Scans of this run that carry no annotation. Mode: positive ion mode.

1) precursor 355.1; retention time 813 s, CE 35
185.0 100
193.1 5

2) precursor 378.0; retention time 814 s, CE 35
310.0 100

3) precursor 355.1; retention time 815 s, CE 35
185.1 100
193.1 5
337.2 1
309.0 1

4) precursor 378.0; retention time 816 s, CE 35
310.0 100

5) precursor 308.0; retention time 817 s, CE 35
280.0 100
244.1 85
265.9 53
202.0 27
245.2 12
209.2 9
175.1 9
208.1 7
180.2 3
238.0 3
223.0 2
216.1 2
267.0 1

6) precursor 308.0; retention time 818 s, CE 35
280.0 100
244.1 89
265.9 52
202.0 30
245.1 12
209.1 8
175.0 8
208.1 8
180.1 4
238.1 3
223.0 3
216.0 2
267.0 2
240.0 1

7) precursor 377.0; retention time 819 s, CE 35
309.0 100
308.0 30

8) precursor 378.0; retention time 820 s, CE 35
310.0 100

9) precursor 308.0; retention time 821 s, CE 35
280.0 100
244.1 90
266.0 57
202.0 29
245.1 13
209.1 10
175.0 9
208.1 8
180.1 4
238.0 4
216.1 2
267.0 2
223.0 2
240.1 1

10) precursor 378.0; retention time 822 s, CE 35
310.0 100

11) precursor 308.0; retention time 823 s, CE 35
280.0 100
244.0 88
265.9 54
202.0 30
245.1 12
175.1 9
209.2 8
208.1 7
237.9 3
180.1 3
223.0 2
216.1 2
267.0 1
106.0 1
290.2 1
240.0 1

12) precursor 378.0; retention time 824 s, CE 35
309.9 100

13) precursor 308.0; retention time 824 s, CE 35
280.0 100
244.1 91
265.9 55
202.0 30
245.1 12
175.0 9
209.2 9
208.1 7
238.0 3
180.1 3
223.0 2
216.1 2
267.0 2
290.1 1
240.0 1

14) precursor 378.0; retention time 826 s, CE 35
310.0 100

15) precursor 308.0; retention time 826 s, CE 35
280.0 100
244.1 90
266.0 52
202.0 31
245.1 13
209.1 9
175.0 8
208.1 7
238.0 3
180.1 3
216.1 3
223.0 2
267.0 1
240.1 1
106.1 1

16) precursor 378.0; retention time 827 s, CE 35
310.0 100

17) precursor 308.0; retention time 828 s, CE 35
280.0 100
244.1 89
265.9 56
202.0 31
245.2 13
175.0 9
209.2 8
208.1 8
180.1 4
238.1 4
223.1 2
216.1 2
267.0 1
290.0 1
106.1 1
240.1 1

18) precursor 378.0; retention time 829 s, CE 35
310.0 100

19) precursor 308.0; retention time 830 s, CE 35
280.0 100
244.0 88
266.0 53
202.1 30
245.1 12
175.1 9
209.1 9
208.1 8
238.0 3
180.2 3
223.1 3
216.1 2
267.0 1
240.0 1

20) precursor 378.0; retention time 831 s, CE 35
310.0 100

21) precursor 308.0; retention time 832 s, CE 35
280.0 100
244.1 91
265.9 58
202.0 30
245.1 13
175.0 9
209.2 8
208.1 8
180.1 5
238.0 3
216.0 2
267.0 2
223.0 2

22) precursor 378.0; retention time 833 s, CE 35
310.0 100

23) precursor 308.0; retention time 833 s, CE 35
280.0 100
244.0 87
265.9 52
202.0 28
245.1 12
209.1 8
175.1 8
208.1 7
180.1 3
238.0 3
216.0 2
223.0 2
267.0 1
240.0 1

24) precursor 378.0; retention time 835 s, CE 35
310.0 100

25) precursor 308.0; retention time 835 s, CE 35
280.0 100
244.1 87
265.9 53
202.0 29
245.1 12
209.2 10
175.0 8
208.1 7
180.2 3
238.0 3
223.0 2
216.1 2
267.0 1
106.1 1

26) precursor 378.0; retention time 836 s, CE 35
310.0 100

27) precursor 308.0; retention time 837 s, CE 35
280.0 100
244.0 89
265.9 55
202.0 28
245.0 13
209.1 9
208.1 8
175.0 8
180.0 4
238.1 3
216.0 2
223.0 2
267.0 1
240.1 1

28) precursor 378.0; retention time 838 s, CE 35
310.0 100

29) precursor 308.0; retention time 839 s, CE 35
280.0 100
244.1 89
266.0 51
202.1 28
245.1 13
209.1 9
175.0 9
208.1 7
180.1 3
238.1 3
216.0 2
223.0 2
267.0 2

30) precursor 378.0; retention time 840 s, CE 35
310.0 100

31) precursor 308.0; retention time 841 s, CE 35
280.0 100
244.0 87
266.0 53
202.0 29
245.0 13
175.0 9
209.1 9
208.0 6
238.1 3
180.1 3
216.1 2
223.0 2
267.1 2
240.1 1

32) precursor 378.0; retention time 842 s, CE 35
310.0 100

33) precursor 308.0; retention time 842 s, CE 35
280.0 100
244.0 87
265.9 55
202.0 29
245.1 12
209.2 9
175.0 9
208.1 7
180.2 3
238.1 3
216.1 2
223.0 2
240.0 1
106.2 1

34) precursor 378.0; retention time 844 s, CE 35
310.0 100

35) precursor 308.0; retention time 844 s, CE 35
280.0 100
244.1 87
265.9 53
202.0 29
245.1 14
175.0 9
209.1 9
208.1 8
180.1 3
238.0 3
223.0 2
216.1 2
266.9 1

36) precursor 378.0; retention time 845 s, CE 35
310.0 100

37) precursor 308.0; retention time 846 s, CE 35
280.0 100
244.0 90
266.0 53
202.0 26
245.1 13
209.1 11
175.0 9
208.1 8
180.2 3
238.0 3
223.1 3
216.0 2
267.1 1
240.0 1

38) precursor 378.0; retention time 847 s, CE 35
310.0 100

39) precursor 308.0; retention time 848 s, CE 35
280.0 100
244.1 87
266.0 56
202.0 27
245.1 12
175.0 9
208.1 8
209.2 8
180.1 4
223.1 3
238.1 3
216.1 2
267.0 1
106.2 1

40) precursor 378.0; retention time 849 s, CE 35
310.0 100

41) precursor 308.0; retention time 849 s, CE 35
280.0 100
244.0 89
266.0 51
202.0 27
245.0 11
175.0 10
209.1 9
208.0 8
180.2 4
238.0 3
216.1 2
223.0 2
267.0 1
240.1 1

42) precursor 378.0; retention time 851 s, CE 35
310.0 100

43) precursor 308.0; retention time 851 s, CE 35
280.1 100
244.0 88
265.9 53
202.1 28
245.1 12
209.2 10
175.0 7
208.1 7
180.1 4
238.1 4
223.1 2
216.1 2
267.0 2
240.1 1

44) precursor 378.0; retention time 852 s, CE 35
310.0 100

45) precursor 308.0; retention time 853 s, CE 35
280.0 100
244.1 85
265.9 52
202.0 31
245.1 12
209.1 10
175.1 9
208.1 8
238.0 4
180.1 3
216.2 2
223.1 2
240.0 1
267.0 1

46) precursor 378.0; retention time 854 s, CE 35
310.0 100

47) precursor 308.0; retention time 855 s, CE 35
280.0 100
244.0 86
266.0 55
202.0 27
245.0 12
209.1 9
175.1 8
208.1 7
180.0 3
238.0 3
223.1 3
216.0 2
266.9 2

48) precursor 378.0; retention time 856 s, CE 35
310.0 100

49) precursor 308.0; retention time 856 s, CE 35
280.1 100
244.1 88
265.9 52
202.0 28
245.0 13
209.1 10
175.1 9
208.1 7
180.1 3
238.0 2
222.9 2
216.0 2
240.1 1
267.0 1

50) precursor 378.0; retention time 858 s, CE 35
309.9 100

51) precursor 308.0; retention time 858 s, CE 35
280.0 100
244.1 92
265.9 53
202.0 29
245.1 13
209.1 10
175.1 9
208.1 8
180.1 3
238.0 3
216.1 2
223.0 2
267.0 1

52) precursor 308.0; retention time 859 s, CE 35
280.0 100
244.1 92
266.0 56
202.0 28
245.1 12
209.2 9
175.1 8
208.1 7
223.1 3
180.2 3
238.0 3
216.1 2
267.0 1
240.1 1

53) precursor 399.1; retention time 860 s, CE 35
381.1 100
351.1 4
237.1 2

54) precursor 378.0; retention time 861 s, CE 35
310.0 100

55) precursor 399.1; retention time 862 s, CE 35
381.1 100
351.1 1
237.2 1

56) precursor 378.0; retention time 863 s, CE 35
310.0 100

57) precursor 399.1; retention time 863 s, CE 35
381.2 100

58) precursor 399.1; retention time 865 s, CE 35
381.1 100
237.2 1

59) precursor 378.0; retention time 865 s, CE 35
310.0 100

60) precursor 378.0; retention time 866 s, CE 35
310.0 100

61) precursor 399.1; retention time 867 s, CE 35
381.1 100
237.1 1

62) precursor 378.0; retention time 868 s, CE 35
310.0 100

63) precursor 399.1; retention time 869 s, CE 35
381.1 100
237.2 1

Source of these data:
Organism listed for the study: Hevea brasiliensis
Acquired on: LTQ-FT (Thermo Fisher Scientific)
Run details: tissue: leaf; isolate: KDRI2022_MSR1_SSP002; organism: Hevea brasiliensis
Study: Hevea brasiliensis leaf metabolite analysis
